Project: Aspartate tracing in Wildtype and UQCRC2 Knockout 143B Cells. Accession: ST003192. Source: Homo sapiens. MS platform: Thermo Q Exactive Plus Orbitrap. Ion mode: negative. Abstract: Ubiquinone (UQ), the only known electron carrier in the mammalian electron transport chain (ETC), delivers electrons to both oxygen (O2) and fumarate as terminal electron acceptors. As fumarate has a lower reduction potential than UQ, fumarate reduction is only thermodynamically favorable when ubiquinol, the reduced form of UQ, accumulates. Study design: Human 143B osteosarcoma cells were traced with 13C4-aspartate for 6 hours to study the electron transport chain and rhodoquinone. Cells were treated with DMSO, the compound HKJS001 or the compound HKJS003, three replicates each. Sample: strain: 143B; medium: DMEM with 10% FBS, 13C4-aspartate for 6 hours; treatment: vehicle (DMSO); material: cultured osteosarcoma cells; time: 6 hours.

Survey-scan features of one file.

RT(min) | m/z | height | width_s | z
1.42 | 885.550 | 9.8e5 | 9 | 1
1.42 | 883.534 | 5.8e5 | 9 | 1
1.42 | 747.519 | 3.4e5 | 10 | -
1.43 | 473.282 | 2.8e6 | 7 | 1
1.43 | 485.282 | 2.1e6 | 8 | 1
1.45 | 93.033 | 4.4e6 | 13 | -
1.45 | 339.199 | 2.2e6 | 17 | 1
1.45 | 536.504 | 5.3e5 | 10 | 1
1.45 | 534.489 | 2.2e5 | 7 | 1
1.47 | 764.523 | 3.6e5 | 13 | 1
1.47 | 143.070 | 3.5e5 | 33 | -
1.47 | 722.513 | 2.8e5 | 14 | 1
1.47 | 866.555 | 2.7e5 | 13 | 1
1.47 | 748.527 | 2.6e5 | 16 | -
1.47 | 892.571 | 2.2e5 | 12 | 1
1.49 | 868.571 | 4.5e5 | 14 | 1
1.49 | 766.538 | 4.4e5 | 19 | 1
1.49 | 130.086 | 3.4e5 | 54 | -
1.52 | 325.184 | 3.8e6 | 20 | 1
1.52 | 842.555 | 4.0e5 | 14 | 1
1.54 | 311.168 | 4.1e6 | 20 | 1
1.54 | 792.539 | 8.0e5 | 17 | 1
1.54 | 818.556 | 7.0e5 | 19 | 1
1.54 | 374.244 | 6.5e5 | 18 | 1
1.54 | 844.570 | 4.2e5 | 17 | 1
1.54 | 870.586 | 2.9e5 | 22 | -
1.59 | 89.023 | 2.7e5 | 48 | -
1.61 | 297.152 | 1.9e6 | 17 | 1
1.61 | 763.561 | 4.1e5 | 25 | 1
1.61 | 847.590 | 4.0e5 | 27 | -
1.61 | 794.554 | 3.5e5 | 27 | 1
1.62 | 265.148 | 5.7e5 | 20 | -
1.64 | 673.481 | 2.5e5 | 22 | -
1.66 | 846.586 | 8.6e5 | 26 | -
1.69 | 93.033 | 4.4e6 | 6 | -
1.69 | 820.571 | 2.1e6 | 26 | 1
1.69 | 269.131 | 3.7e5 | 10 | 1
1.69 | 227.201 | 4.6e6 | 16 | 1
1.71 | 252.073 | 8.9e5 | 9 | 1
1.74 | 236.096 | 1.2e6 | 7 | 1
1.78 | 269.139 | 5.3e5 | 10 | -
1.81 | 848.600 | 2.5e5 | 39 | -
1.83 | 171.138 | 8.3e5 | 408 | -
1.83 | 188.110 | 7.3e5 | 9 | 1
1.83 | 806.591 | 3.0e5 | 33 | -
1.83 | 236.078 | 4.9e5 | 9 | 1
1.85 | 123.044 | 7.7e5 | 6 | -
1.90 | 165.040 | 2.5e5 | 23 | -
1.91 | 333.091 | 1.4e6 | 9 | 1
1.93 | 93.033 | 4.4e6 | 19 | -
1.93 | 192.048 | 4.0e6 | 9 | 1
1.93 | 289.101 | 8.5e5 | 9 | 1
1.97 | 128.034 | 3.4e5 | 15 | -
2.02 | 242.176 | 6.5e5 | 8 | 1
2.10 | 94.979 | 5.8e5 | 10 | -
2.12 | 123.044 | 8.2e5 | 19 | -
2.15 | 285.126 | 7.6e5 | 7 | 1
2.17 | 207.011 | 3.7e5 | 7 | -
2.17 | 130.086 | 3.0e5 | 7 | -
2.19 | 129.054 | 1.9e6 | 9 | 1
2.19 | 90.008 | 2.5e5 | 81 | -
2.20 | 236.092 | 4.5e5 | 4 | 1
2.20 | 526.165 | 3.2e5 | 5 | 1
2.22 | 202.108 | 5.6e5 | 6 | -
2.27 | 93.033 | 4.3e6 | 17 | -
2.31 | 87.044 | 2.5e5 | 152 | -
2.34 | 213.963 | 1.5e6 | 15 | 1
2.39 | 196.010 | 3.8e5 | 15 | 1
2.44 | 94.979 | 5.5e5 | 6 | -
2.44 | 89.023 | 2.4e5 | 18 | -
2.46 | 93.033 | 4.2e6 | 7 | -
2.48 | 134.006 | 1.6e6 | 22 | -
2.56 | 91.021 | 4.8e5 | 45 | -
2.56 | 121.039 | 2.2e5 | 77 | -
2.58 | 128.034 | 3.5e5 | 127 | 1
2.58 | 143.070 | 3.4e5 | 146 | -
2.68 | 249.022 | 7.4e5 | 13 | -
2.70 | 115.039 | 2.6e5 | 17 | -
2.73 | 106.040 | 5.0e5 | 15 | -
2.80 | 94.979 | 5.9e5 | 9 | -
2.85 | 115.039 | 2.7e5 | 49 | 1
2.90 | 94.036 | 2.9e5 | 39 | -
2.92 | 101.059 | 4.0e5 | 42 | -
2.92 | 132.047 | 2.5e5 | 13 | -
2.92 | 89.023 | 2.4e5 | 20 | -
2.92 | 121.039 | 2.2e5 | 26 | -
2.94 | 94.979 | 6.2e5 | 10 | -
2.99 | 93.033 | 4.1e6 | 6 | -
3.04 | 76.969 | 2.3e5 | 13 | -
3.06 | 93.033 | 4.1e6 | 10 | -
3.06 | 166.053 | 2.0e6 | 132 | -
3.06 | 121.028 | 1.1e6 | 165 | -
3.06 | 190.053 | 9.7e5 | 29 | -
3.06 | 123.044 | 8.9e5 | 71 | -
3.06 | 129.054 | 2.9e5 | 26 | -
3.06 | 89.023 | 2.7e5 | 65 | -
3.06 | 116.927 | 2.6e5 | 110 | -
3.11 | 130.086 | 3.1e5 | 46 | -
3.30 | 353.048 | 4.4e5 | 18 | 1
3.33 | 94.979 | 6.0e5 | 9 | -
3.40 | 141.091 | 2.6e5 | 43 | -
3.42 | 94.979 | 5.7e5 | 6 | -
3.42 | 121.039 | 2.2e5 | 46 | -
3.49 | 123.044 | 8.2e5 | 14 | -
3.49 | 76.969 | 2.4e5 | 12 | -
3.54 | 94.036 | 2.8e5 | 22 | -
3.59 | 183.065 | 5.9e5 | 19 | 1
3.62 | 101.059 | 3.4e5 | 20 | -
3.62 | 130.086 | 2.9e5 | 27 | -
3.69 | 133.990 | 3.7e5 | 9 | -
3.71 | 168.065 | 7.2e5 | 17 | -
3.71 | 94.979 | 5.8e5 | 12 | -
3.71 | 150.055 | 3.0e5 | 19 | -
3.81 | 80.964 | 2.2e5 | 155 | -
3.83 | 123.044 | 8.5e5 | 42 | -
3.83 | 133.990 | 6.2e5 | 9 | 1
3.83 | 129.054 | 3.0e5 | 39 | -
3.83 | 141.091 | 2.7e5 | 22 | -
3.93 | 106.040 | 5.9e5 | 9 | 1
3.95 | 76.969 | 2.7e5 | 10 | -
3.98 | 130.086 | 2.9e5 | 19 | -
4.05 | 94.979 | 5.8e5 | 22 | -
4.07 | 76.969 | 2.5e5 | 27 | -
4.10 | 106.040 | 6.2e5 | 4 | 1
4.15 | 89.023 | 2.5e5 | 50 | -
4.17 | 94.979 | 5.8e5 | 6 | -
4.17 | 101.059 | 3.8e5 | 259 | 1
4.22 | 106.040 | 4.0e5 | 9 | -
4.24 | 88.039 | 3.5e5 | 10 | -
4.34 | 90.008 | 2.2e5 | 134 | -
4.39 | 93.033 | 4.2e6 | 25 | -
4.39 | 94.979 | 5.8e5 | 12 | -
4.41 | 123.044 | 8.5e5 | 6 | -
4.41 | 129.054 | 2.8e5 | 37 | -
4.48 | 459.196 | 5.9e5 | 23 | 1
4.48 | 429.191 | 3.5e5 | 30 | 1
4.48 | 107.035 | 2.9e5 | 14 | -
4.51 | 218.103 | 3.2e7 | 29 | 1
4.51 | 123.044 | 8.3e5 | 4 | -
4.51 | 106.040 | 7.4e5 | 7 | -
4.51 | 445.199 | 3.8e5 | 21 | 1
4.51 | 437.214 | 2.2e6 | 24 | -
4.53 | 88.039 | 8.2e5 | 10 | -
4.55 | 94.979 | 5.6e5 | 7 | -
4.58 | 146.081 | 6.2e5 | 29 | -
4.58 | 438.217 | 4.5e5 | 24 | 1
4.58 | 240.085 | 3.3e5 | 35 | -
4.58 | 220.106 | 3.0e5 | 26 | -
4.58 | 130.086 | 2.7e5 | 10 | -
4.58 | 322.077 | 2.3e5 | 37 | 1
4.60 | 123.044 | 9.4e5 | 7 | -
4.60 | 218.092 | 2.4e5 | 29 | -
4.63 | 93.033 | 4.1e6 | 10 | -
4.65 | 110.974 | 7.5e5 | 14 | -
4.65 | 76.969 | 2.7e5 | 14 | -
4.75 | 281.099 | 3.5e5 | 39 | -
4.75 | 94.036 | 3.0e5 | 81 | -
4.77 | 130.086 | 2.9e5 | 14 | -
4.79 | 128.034 | 3.5e5 | 37 | -
4.82 | 106.040 | 1.3e6 | 4 | 1
4.82 | 107.035 | 3.7e5 | 6 | -
4.82 | 83.024 | 3.0e5 | 6 | -
4.82 | 109.039 | 2.6e5 | 7 | -
4.82 | 141.091 | 2.6e5 | 90 | -
4.82 | 76.969 | 2.5e5 | 13 | -
4.82 | 121.039 | 2.3e5 | 53 | -
4.84 | 94.979 | 5.9e5 | 13 | -
4.89 | 164.070 | 9.4e6 | 17 | 1
4.89 | 93.033 | 4.0e6 | 7 | -
4.89 | 123.044 | 8.4e5 | 17 | -
4.89 | 147.044 | 5.4e5 | 16 | 1
4.91 | 190.071 | 5.4e5 | 16 | 1
4.94 | 166.017 | 2.6e5 | 17 | -
4.96 | 128.034 | 4.2e5 | 7 | -
4.99 | 181.050 | 6.4e5 | 16 | 1
5.01 | 106.040 | 8.9e5 | 6 | -
5.01 | 94.979 | 6.1e5 | 4 | -
5.01 | 107.035 | 2.7e5 | 10 | -
5.01 | 89.023 | 2.3e5 | 10 | -
5.11 | 93.033 | 3.9e6 | 19 | -
5.11 | 166.053 | 2.7e6 | 188 | -
5.18 | 94.036 | 2.7e5 | 22 | -
5.23 | 89.023 | 1.9e6 | 6 | -
5.23 | 94.979 | 6.7e5 | 10 | -
5.28 | 160.060 | 3.4e5 | 17 | -
5.32 | 76.969 | 2.9e5 | 9 | -
5.32 | 116.927 | 2.7e5 | 25 | -
5.35 | 123.044 | 8.9e5 | 35 | -
5.35 | 90.026 | 2.2e5 | 7 | -
5.37 | 130.086 | 1.1e7 | 35 | 1
5.40 | 89.023 | 8.0e6 | 7 | -
5.45 | 106.040 | 8.3e5 | 7 | -
5.45 | 169.097 | 3.2e5 | 54 | -
5.45 | 132.055 | 2.5e5 | 6 | -
5.47 | 89.023 | 8.2e6 | 12 | 1
5.49 | 129.054 | 2.5e5 | 6 | 1
5.54 | 76.969 | 3.1e5 | 12 | -
5.54 | 116.927 | 2.6e5 | 16 | -
5.57 | 94.979 | 8.2e5 | 19 | -
5.59 | 93.033 | 3.8e6 | 9 | -
